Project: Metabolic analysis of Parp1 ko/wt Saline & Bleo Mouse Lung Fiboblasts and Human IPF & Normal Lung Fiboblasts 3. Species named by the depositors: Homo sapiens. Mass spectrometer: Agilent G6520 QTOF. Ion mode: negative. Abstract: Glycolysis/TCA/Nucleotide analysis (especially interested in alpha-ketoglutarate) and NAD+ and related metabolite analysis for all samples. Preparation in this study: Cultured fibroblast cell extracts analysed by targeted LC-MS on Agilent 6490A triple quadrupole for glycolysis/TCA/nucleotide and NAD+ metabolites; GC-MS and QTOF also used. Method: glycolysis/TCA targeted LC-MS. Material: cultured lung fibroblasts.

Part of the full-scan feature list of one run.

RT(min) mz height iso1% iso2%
27.14 253.217 1.6e3 - -
27.14 968.005 1.5e3 - -
27.14 248.049 8.2e2 - -
27.14 199.168 6.7e2 - -
27.16 1007.986 7.4e2 - -
27.16 513.296 7.2e2 - -
27.18 487.284 1.6e3 - -
27.18 958.236 7.7e2 - -
27.19 351.218 1.2e3 - -
27.19 116.969 9.4e2 - -
27.19 1079.997 7.5e2 - -
27.19 728.998 6.8e2 - -
27.19 309.177 6.5e2 - -
27.23 463.286 6.5e2 - -
27.23 488.283 6.1e2 - -
27.24 271.223 8.6e2 - -
27.24 1069.152 8.0e2 - -
27.24 515.280 6.7e2 - -
27.24 257.239 6.1e2 - -
27.24 292.893 5.9e2 - -
27.26 293.177 1.5e3 - -
27.26 1069.035 6.6e2 - -
27.26 437.267 6.6e2 - -
27.26 195.808 5.9e2 - -
27.28 299.001 7.1e2 - -
27.28 1005.958 6.8e2 - -
27.28 236.176 6.4e2 - -
27.29 284.266 1.2e3 - -
27.29 1034.989 9.3e2 - -
27.31 195.032 6.1e2 - -
27.33 265.146 1.0e3 - -
27.33 482.252 8.0e2 - -
27.33 325.182 6.7e2 - -
27.33 635.356 6.4e2 - -
27.34 470.254 9.0e2 - -
27.38 728.988 7.3e2 - -
27.39 967.995 1.4e3 - -
27.39 248.045 1.3e3 - -
27.39 255.820 9.3e2 - -
27.41 171.102 1.1e3 - -
27.41 219.843 6.6e2 - -
27.41 1080.011 6.2e2 - -
27.43 263.055 1.1e3 - -
27.43 806.238 8.4e2 - -
27.43 242.218 6.6e2 - -
27.43 312.906 6.1e2 - -
27.44 755.978 7.7e2 - -
27.46 174.986 7.5e2 - -
27.46 313.165 6.8e2 - -
27.46 444.239 6.1e2 - -
27.48 177.040 8.0e2 - -
27.53 1031.016 1.2e3 - -
27.53 263.053 1.0e3 - -
27.53 1008.002 7.9e2 - -
27.53 960.998 7.8e2 - -
27.53 233.922 7.3e2 - -
27.54 194.909 1.6e3 - -
27.54 312.172 1.3e3 - -
27.54 115.076 1.1e3 - -
27.54 156.948 7.5e2 - -
27.56 128.035 1.4e3 - -
27.58 325.014 9.3e2 - -
27.58 130.086 6.5e2 - -
27.59 209.934 8.7e2 - -
27.59 325.180 5.9e2 - -
27.61 211.065 6.6e2 - -
27.63 173.956 1.4e3 - -
27.63 155.945 1.0e3 - -
27.63 255.823 9.1e2 - -
27.63 250.977 7.9e2 - -
27.64 173.958 1.4e3 - -
27.64 132.997 6.1e2 - -
27.66 234.920 1.2e3 - -
27.66 199.169 8.7e2 - -
27.66 959.519 8.2e2 - -
27.66 423.092 7.5e2 - -
27.66 958.517 7.4e2 - -
27.66 515.281 7.2e2 - -
27.66 433.297 6.9e2 - -
27.66 209.064 6.3e2 - -
27.68 856.976 8.5e2 - -
27.68 299.004 7.6e2 - -
27.68 305.019 7.0e2 - -
27.68 121.033 6.5e2 - -
27.69 312.908 1.1e3 - -
27.71 174.958 1.4e3 - -
27.71 325.017 9.7e2 - -
27.71 155.949 7.3e2 - -
27.71 269.242 7.1e2 - -
27.71 250.982 6.1e2 - -
27.71 1063.019 6.1e2 - -
27.74 227.201 1.6e3 - -
27.74 219.843 8.3e2 - -
27.74 417.073 7.4e2 - -
27.74 174.059 6.9e2 - -
27.78 1046.007 7.7e2 - -
27.79 250.041 6.0e2 - -
27.81 257.819 8.9e2 - -
27.81 236.176 6.0e2 - -
27.83 143.106 1.2e3 - -
27.83 345.088 9.4e2 - -
27.83 195.031 7.1e2 - -
27.86 723.498 6.4e2 - -
27.86 269.247 6.4e2 - -
27.88 265.144 8.6e2 - -
27.88 250.977 6.8e2 - -
27.89 174.954 1.3e3 - -
27.89 116.970 1.1e3 - -
27.89 271.158 8.2e2 - -
27.89 271.084 5.9e2 - -
27.91 312.911 8.3e2 - -
27.94 174.987 7.1e2 - -
27.98 330.918 9.6e2 - -
27.98 268.154 5.9e2 - -
28.01 208.071 1.3e3 - -
28.01 325.018 1.0e3 - -
28.01 211.063 6.9e2 - -
28.01 176.986 6.8e2 - -
28.01 309.176 6.8e2 - -
28.01 364.889 6.2e2 - -
28.03 299.001 9.3e2 - -
28.03 177.036 8.0e2 - -
28.04 223.019 7.0e2 - -
28.04 693.969 6.8e2 - -
28.06 339.030 8.2e2 - -
28.06 856.974 7.8e2 - -
28.09 263.054 1.3e3 - -
28.09 171.101 1.3e3 - -
28.09 250.980 6.6e2 - -
28.13 330.968 6.2e2 - -
28.13 130.087 6.2e2 - -
28.13 336.900 6.0e2 - -
28.14 305.022 9.5e2 - -
28.14 288.906 9.3e2 - -
28.14 233.923 7.7e2 - -
28.14 723.503 7.3e2 - -
28.14 423.087 7.1e2 - -
28.16 177.040 8.6e2 - -
28.16 157.084 7.0e2 - -
28.21 274.051 1.1e3 - -
28.23 339.033 7.9e2 - -
28.24 135.894 6.6e2 - -
28.26 345.087 9.8e2 - -
28.26 209.068 8.5e2 - -
28.28 255.819 6.3e2 - -
28.28 313.167 5.9e2 - -
28.29 312.169 1.1e3 - -
28.29 174.058 6.4e2 - -
28.29 316.062 6.4e2 - -
28.31 336.898 6.1e2 - -
28.33 209.933 8.2e2 - -
28.33 487.283 7.8e2 - -
28.34 265.147 9.7e2 - -
28.34 1008.003 8.4e2 - -
28.34 339.027 6.4e2 - -
28.34 242.216 6.1e2 - -
28.36 116.970 9.8e2 - -
28.36 121.030 9.6e2 - -
28.36 312.906 8.0e2 - -
28.38 136.934 1.2e3 - -
28.38 309.172 7.7e2 - -
28.38 470.257 6.2e2 - -
28.38 242.219 6.1e2 - -
28.39 288.909 8.5e2 - -
28.41 250.981 8.8e2 - -
28.41 257.819 6.7e2 - -
28.41 989.003 5.9e2 - -
28.43 177.042 8.7e2 - -
28.44 176.044 1.8e3 - -
28.44 330.918 8.9e2 - -
28.44 271.154 7.6e2 - -
28.44 234.922 7.6e2 - -
28.44 417.074 7.5e2 - -
28.44 250.038 6.3e2 - -
28.48 723.483 7.9e2 - -
28.48 223.019 6.5e2 - -
28.48 339.032 6.1e2 - -
28.49 152.936 6.7e2 - -
28.51 121.034 9.7e2 - -
28.51 312.903 6.7e2 - -
28.54 253.218 1.0e3 - -
28.54 234.923 7.9e2 - -
28.56 724.494 8.3e2 - -
28.58 435.084 6.0e2 - -
28.59 208.072 1.1e3 - -
28.61 248.046 1.5e3 - -
28.63 807.989 1.7e3 - -
28.63 177.040 8.4e2 - -
28.63 305.017 8.1e2 - -
28.63 897.016 6.9e2 - -
28.63 176.987 6.2e2 - -
28.63 999.021 5.9e2 - -
28.63 603.955 5.9e2 - -
28.64 1046.003 6.3e2 - -
28.66 235.180 1.7e3 - -
28.66 693.970 6.8e2 - -
28.68 487.290 7.5e2 - -
28.71 208.069 1.3e3 - -
28.71 388.128 6.1e2 - -
28.73 174.989 9.3e2 - -
